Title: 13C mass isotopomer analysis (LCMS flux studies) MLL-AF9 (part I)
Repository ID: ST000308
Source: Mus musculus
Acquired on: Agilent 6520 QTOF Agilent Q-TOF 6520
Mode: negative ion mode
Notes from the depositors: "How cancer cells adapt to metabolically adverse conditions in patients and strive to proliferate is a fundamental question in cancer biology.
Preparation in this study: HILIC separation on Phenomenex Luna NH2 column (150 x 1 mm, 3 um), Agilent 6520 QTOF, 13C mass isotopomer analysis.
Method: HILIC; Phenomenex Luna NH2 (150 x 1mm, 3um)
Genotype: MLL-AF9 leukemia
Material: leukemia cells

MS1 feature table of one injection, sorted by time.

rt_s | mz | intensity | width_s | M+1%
110 | 297.046 | 3.2e3 | 13 | -
110 | 224.028 | 2.8e3 | 16 | -
110 | 374.247 | 2.7e3 | 10 | -
110 | 414.277 | 2.4e3 | 6 | -
110 | 470.284 | 2.2e3 | 5 | -
110 | 257.238 | 2.0e3 | 14 | -
110 | 437.138 | 1.9e3 | 12 | -
110 | 412.338 | 1.6e3 | 21 | -
110 | 488.271 | 1.4e3 | 7 | -
110 | 376.275 | 1.3e3 | 12 | -
111 | 515.287 | 3.4e3 | 12 | -
111 | 385.255 | 1.8e3 | 14 | -
111 | 571.309 | 1.7e3 | 10 | -
111 | 572.313 | 1.6e3 | 13 | -
111 | 516.300 | 1.5e3 | 14 | -
111 | 577.341 | 1.4e3 | 14 | -
111 | 265.113 | 1.4e3 | 9 | -
111 | 509.345 | 1.4e3 | 7 | -
112 | 149.009 | 3.8e3 | 18 | -
112 | 299.258 | 2.8e3 | 12 | -
112 | 371.278 | 2.7e3 | 13 | -
112 | 225.020 | 2.5e3 | 14 | -
112 | 242.175 | 2.3e3 | 15 | -
112 | 428.328 | 2.1e3 | 7 | -
112 | 199.132 | 2.1e3 | 23 | -
112 | 219.174 | 2.0e3 | 16 | -
112 | 91.023 | 2.0e3 | 13 | -
112 | 361.258 | 1.9e3 | 16 | -
112 | 667.593 | 1.9e3 | 6 | -
112 | 388.291 | 1.8e3 | 21 | -
112 | 373.282 | 1.8e3 | 6 | -
112 | 299.035 | 1.5e3 | 4 | -
113 | 297.243 | 4.7e3 | 13 | 25
113 | 808.574 | 2.5e3 | 6 | -
113 | 601.513 | 2.2e3 | 7 | -
113 | 515.337 | 2.1e3 | 20 | -
113 | 241.064 | 2.0e3 | 9 | -
113 | 533.127 | 1.8e3 | 15 | -
113 | 571.115 | 1.7e3 | 9 | -
113 | 579.349 | 1.7e3 | 11 | -
113 | 532.300 | 1.7e3 | 13 | -
113 | 385.171 | 1.6e3 | 13 | -
113 | 556.322 | 1.6e3 | 14 | -
113 | 467.170 | 1.5e3 | 11 | -
113 | 167.036 | 1.4e3 | 11 | -
113 | 459.207 | 1.3e3 | 8 | -
113 | 386.278 | 1.3e3 | 7 | -
113 | 829.288 | 1.2e3 | 16 | -
114 | 439.287 | 5.2e3 | 17 | -
114 | 408.261 | 5.1e3 | 18 | -
114 | 387.274 | 3.5e3 | 16 | -
114 | 451.313 | 2.8e3 | 8 | -
114 | 461.335 | 2.6e3 | 6 | -
114 | 406.304 | 2.6e3 | 31 | -
114 | 333.227 | 2.0e3 | 21 | -
114 | 461.116 | 1.9e3 | 14 | -
114 | 587.329 | 1.8e3 | 6 | -
114 | 256.059 | 1.8e3 | 13 | -
114 | 609.292 | 1.7e3 | 5 | -
114 | 517.353 | 1.3e3 | 8 | -
115 | 240.060 | 3.2e3 | 16 | -
115 | 771.508 | 2.5e3 | 15 | -
115 | 269.246 | 2.3e3 | 16 | -
115 | 441.285 | 1.9e3 | 11 | -
115 | 478.333 | 1.6e3 | 7 | -
116 | 530.299 | 3.7e3 | 15 | -
116 | 463.324 | 3.5e3 | 19 | 44
116 | 725.503 | 2.8e3 | 8 | -
116 | 793.568 | 1.9e3 | 8 | -
116 | 373.290 | 1.8e3 | 4 | -
116 | 480.306 | 1.6e3 | 11 | -
116 | 430.325 | 1.4e3 | 13 | -
116 | 558.322 | 1.2e3 | 9 | -
117 | 818.490 | 4.4e3 | 13 | 68
117 | 554.341 | 3.7e3 | 14 | 37
117 | 515.281 | 3.1e3 | 28 | -
117 | 475.358 | 2.7e3 | 19 | -
117 | 794.560 | 2.3e3 | 24 | -
117 | 303.229 | 1.8e3 | 12 | -
117 | 540.328 | 1.4e3 | 19 | -
118 | 724.491 | 5.5e3 | 11 | 70
118 | 804.607 | 4.8e3 | 11 | 47
118 | 778.580 | 4.7e3 | 14 | 52
118 | 723.480 | 4.6e3 | 9 | 79
118 | 869.677 | 4.5e3 | 13 | 68
118 | 766.537 | 3.2e3 | 15 | 63
118 | 871.687 | 3.1e3 | 14 | -
118 | 170.027 | 2.2e3 | 13 | -
118 | 580.349 | 2.2e3 | 20 | -
118 | 315.290 | 1.6e3 | 16 | -
118 | 802.582 | 1.3e3 | 7 | -
118 | 443.329 | 1.2e3 | 17 | -
119 | 873.703 | 4.5e3 | 13 | -
119 | 459.329 | 4.3e3 | 14 | -
119 | 792.572 | 4.0e3 | 11 | -
119 | 754.582 | 3.8e3 | 8 | -
119 | 674.514 | 2.9e3 | 11 | -
119 | 793.169 | 2.5e3 | 17 | 65
119 | 479.357 | 2.5e3 | 14 | -
119 | 303.232 | 2.2e3 | 14 | -
119 | 489.344 | 2.1e3 | 10 | -
119 | 509.358 | 1.9e3 | 22 | -
119 | 826.652 | 1.6e3 | 14 | -
119 | 132.995 | 1.6e3 | 20 | -
119 | 875.685 | 1.5e3 | 20 | -
119 | 738.524 | 1.2e3 | 12 | -
119 | 835.611 | 1.2e3 | 9 | -
120 | 461.351 | 4.6e3 | 6 | -
120 | 336.326 | 4.3e3 | 12 | -
120 | 401.323 | 3.9e3 | 18 | -
120 | 874.693 | 3.0e3 | 11 | -
120 | 479.368 | 2.7e3 | 14 | -
120 | 882.656 | 1.5e3 | 9 | -
120 | 623.571 | 1.4e3 | 10 | -
120 | 856.648 | 1.3e3 | 10 | -
120 | 697.567 | 1.2e3 | 8 | -
121 | 782.645 | 5.2e3 | 11 | 56
121 | 704.583 | 4.4e3 | 25 | -
121 | 780.575 | 4.1e3 | 20 | 49
121 | 765.399 | 3.3e3 | 12 | 67
121 | 539.320 | 3.1e3 | 22 | 48
121 | 375.282 | 2.9e3 | 14 | -
121 | 429.322 | 2.5e3 | 12 | -
121 | 755.572 | 2.4e3 | 14 | 76
121 | 697.559 | 1.7e3 | 9 | -
121 | 852.644 | 1.6e3 | 14 | -
121 | 501.406 | 1.5e3 | 18 | -
121 | 623.406 | 1.4e3 | 16 | -
121 | 487.383 | 1.4e3 | 9 | -
121 | 373.296 | 1.2e3 | 6 | -
122 | 729.422 | 4.6e3 | 9 | 49
122 | 646.611 | 4.1e3 | 13 | 45
122 | 477.360 | 4.1e3 | 16 | -
122 | 676.543 | 3.3e3 | 10 | -
122 | 253.215 | 2.6e3 | 10 | -
122 | 673.524 | 2.6e3 | 17 | -
122 | 575.449 | 2.5e3 | 9 | -
122 | 644.588 | 2.2e3 | 7 | -
122 | 834.619 | 1.9e3 | 29 | 78
122 | 574.494 | 1.9e3 | 18 | -
122 | 872.670 | 1.8e3 | 15 | -
122 | 858.636 | 1.8e3 | 12 | -
122 | 511.359 | 1.2e3 | 5 | -
123 | 849.660 | 5.4e3 | 22 | 61
123 | 620.597 | 4.5e3 | 13 | 58
123 | 796.566 | 3.9e3 | 19 | -
123 | 793.306 | 3.2e3 | 16 | -
123 | 794.310 | 2.6e3 | 12 | 49
123 | 825.593 | 2.3e3 | 21 | -
123 | 515.425 | 1.7e3 | 25 | -
123 | 772.598 | 1.5e3 | 6 | -
123 | 478.352 | 1.5e3 | 16 | -
123 | 867.676 | 1.2e3 | 8 | -
123 | 412.259 | 1.2e3 | 7 | -
124 | 711.456 | 4.3e3 | 7 | 45
124 | 688.588 | 4.0e3 | 20 | -
124 | 808.596 | 3.9e3 | 15 | 45
124 | 713.575 | 2.3e3 | 8 | -
124 | 381.253 | 2.3e3 | 23 | -
124 | 377.298 | 2.2e3 | 18 | -
124 | 770.617 | 2.1e3 | 6 | -
124 | 457.229 | 1.9e3 | 15 | -
124 | 462.358 | 1.6e3 | 16 | -
124 | 611.539 | 1.6e3 | 7 | -
124 | 638.582 | 1.6e3 | 11 | -
124 | 860.637 | 1.5e3 | 21 | -
124 | 483.355 | 1.4e3 | 12 | -
124 | 563.392 | 1.3e3 | 7 | -
125 | 790.596 | 5.6e3 | 22 | 55
125 | 410.273 | 2.2e3 | 15 | -
125 | 816.607 | 2.1e3 | 16 | 60
125 | 773.625 | 1.7e3 | 15 | -
125 | 718.597 | 1.6e3 | 26 | -
125 | 612.550 | 1.6e3 | 10 | -
125 | 810.655 | 1.5e3 | 6 | -
125 | 712.550 | 1.4e3 | 7 | -
126 | 824.589 | 3.9e3 | 10 | -
126 | 289.086 | 3.4e3 | 19 | -
126 | 797.567 | 2.3e3 | 20 | -
126 | 566.550 | 2.2e3 | 13 | 49
126 | 277.059 | 2.1e3 | 8 | -
126 | 607.524 | 2.0e3 | 11 | -
126 | 798.567 | 1.9e3 | 14 | -
126 | 769.638 | 1.7e3 | 6 | -
126 | 241.072 | 1.4e3 | 17 | -
126 | 866.669 | 1.3e3 | 14 | -
126 | 619.491 | 1.2e3 | 8 | -
127 | 664.566 | 5.0e3 | 9 | -
127 | 372.301 | 3.4e3 | 15 | 39
127 | 692.624 | 2.8e3 | 12 | -
127 | 279.231 | 2.5e3 | 24 | -
127 | 608.543 | 2.4e3 | 17 | 63
127 | 380.266 | 1.6e3 | 8 | -
127 | 785.666 | 1.6e3 | 20 | -
127 | 135.893 | 1.2e3 | 16 | -
128 | 379.268 | 4.8e3 | 11 | 25
128 | 665.546 | 4.6e3 | 14 | -
128 | 823.595 | 4.1e3 | 13 | -
128 | 136.891 | 4.0e3 | 20 | -
128 | 614.560 | 3.5e3 | 12 | -
